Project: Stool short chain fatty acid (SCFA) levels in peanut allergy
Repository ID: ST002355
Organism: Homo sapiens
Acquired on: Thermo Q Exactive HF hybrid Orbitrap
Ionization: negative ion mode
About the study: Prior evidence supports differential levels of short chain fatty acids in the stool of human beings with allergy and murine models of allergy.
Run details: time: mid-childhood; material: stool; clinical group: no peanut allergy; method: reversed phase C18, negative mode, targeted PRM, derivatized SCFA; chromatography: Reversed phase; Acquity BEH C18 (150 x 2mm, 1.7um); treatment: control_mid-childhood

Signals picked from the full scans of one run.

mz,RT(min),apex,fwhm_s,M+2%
299.0552,5.18,1.4e5,4,35
264.0760,5.18,6.7e4,4,-
232.7637,5.18,6.2e4,5,-
230.7661,5.18,4.8e4,4,-
326.0743,5.19,9.6e4,4,-
234.7613,5.19,4.6e4,4,-
184.9153,5.22,2.2e5,105,-
163.8965,5.24,1.3e5,30,-
235.9913,5.27,3.0e4,7,-
235.8612,5.29,3.3e4,2,-
170.9434,5.29,3.5e4,4,-
190.0139,5.30,4.4e4,10,-
171.8310,5.34,9.4e4,23,-
169.8330,5.34,2.5e5,85,-
170.9434,5.35,3.7e4,5,-
173.8284,5.35,3.6e4,87,-
195.8103,5.37,8.3e4,28,-
194.9881,5.47,7.8e4,100,-
235.8617,5.47,3.1e4,4,-
224.0674,5.48,1.7e5,3,-
170.9434,5.49,3.9e4,7,-
235.9900,5.50,3.1e4,32,-
180.0407,5.53,8.7e5,9,-
243.0369,5.53,3.3e4,8,-
216.0177,5.54,3.4e4,9,-
181.0441,5.55,6.7e4,9,-
170.9434,5.55,3.6e4,3,-
238.0830,5.57,5.7e4,4,-
171.8310,5.64,8.6e4,7,-
171.8311,5.67,5.0e4,2,-
232.7637,5.68,5.6e4,12,-
230.7660,5.68,4.4e4,12,-
197.1244,5.69,2.0e5,2,-
197.0269,5.71,2.5e5,2,-
197.1253,5.71,2.2e5,1,-
194.1057,5.71,5.3e4,1,-
170.9434,5.71,4.0e4,9,-
234.7613,5.71,3.9e4,12,-
235.8608,5.71,2.8e4,5,-
315.0119,5.72,7.0e4,7,-
311.0690,5.72,1.2e5,6,-
153.0518,5.72,5.8e4,2,-
323.9376,5.72,5.1e4,7,-
234.0495,5.72,3.3e4,6,-
297.9619,5.72,3.0e4,6,-
243.0812,5.73,4.6e5,6,-
205.9354,5.73,1.0e5,40,-
299.0011,5.73,5.8e4,6,-
303.9955,5.73,3.6e4,6,-
341.9984,5.73,1.5e5,6,-
409.9860,5.73,1.1e5,6,-
395.1592,5.73,6.1e4,4,-
295.0527,5.73,4.3e4,5,-
152.0455,5.73,4.3e4,2,-
154.0691,5.73,4.1e4,3,-
296.9721,5.73,3.3e4,5,-
197.0752,5.74,3.8e7,6,1
233.0524,5.74,3.3e6,6,33
260.0716,5.74,7.4e5,6,-
295.9643,5.74,1.4e5,7,-
224.9130,5.74,9.9e4,10,-
153.0519,5.74,6.4e4,2,-
294.9744,5.74,5.8e4,6,-
392.1407,5.74,4.3e4,4,-
295.9822,5.74,3.2e4,4,-
198.0725,5.74,4.2e5,6,-
196.0692,5.74,3.9e5,5,-
293.9667,5.74,2.1e5,8,-
226.9946,5.74,1.1e5,116,-
431.1360,5.74,7.7e4,5,46
331.9697,5.74,4.9e4,6,-
287.1078,5.74,3.9e4,4,-
152.0456,5.74,6.5e4,3,-
338.9795,5.74,5.5e4,6,-
295.0434,5.74,5.3e4,5,-
178.0250,5.74,5.0e4,6,-
257.0527,5.75,2.9e5,6,-
236.0527,5.75,1.0e5,6,-
321.9408,5.75,8.6e4,7,-
265.0635,5.75,7.8e4,6,-
226.9110,5.75,4.8e4,12,-
232.0461,5.75,4.0e4,5,-
194.0567,5.75,1.5e7,6,1
230.0336,5.75,1.2e6,5,30
261.0749,5.75,7.4e4,6,-
318.9220,5.75,3.1e4,6,-
292.9457,5.76,5.5e4,6,-
450.0714,5.76,4.9e4,5,-
173.9254,5.76,1.7e5,71,-
195.0538,5.76,1.6e5,6,-
428.1171,5.76,5.8e4,5,-
308.0501,5.76,4.6e4,5,-
447.0525,5.76,3.7e4,5,-
262.0445,5.76,2.9e4,6,-
240.0624,5.77,1.5e5,6,-
406.9671,5.77,4.9e4,6,-
330.0945,5.77,4.7e4,3,-
190.0140,5.77,4.6e4,28,-
235.0565,5.77,3.3e4,4,-
311.9931,5.77,3.2e4,5,-
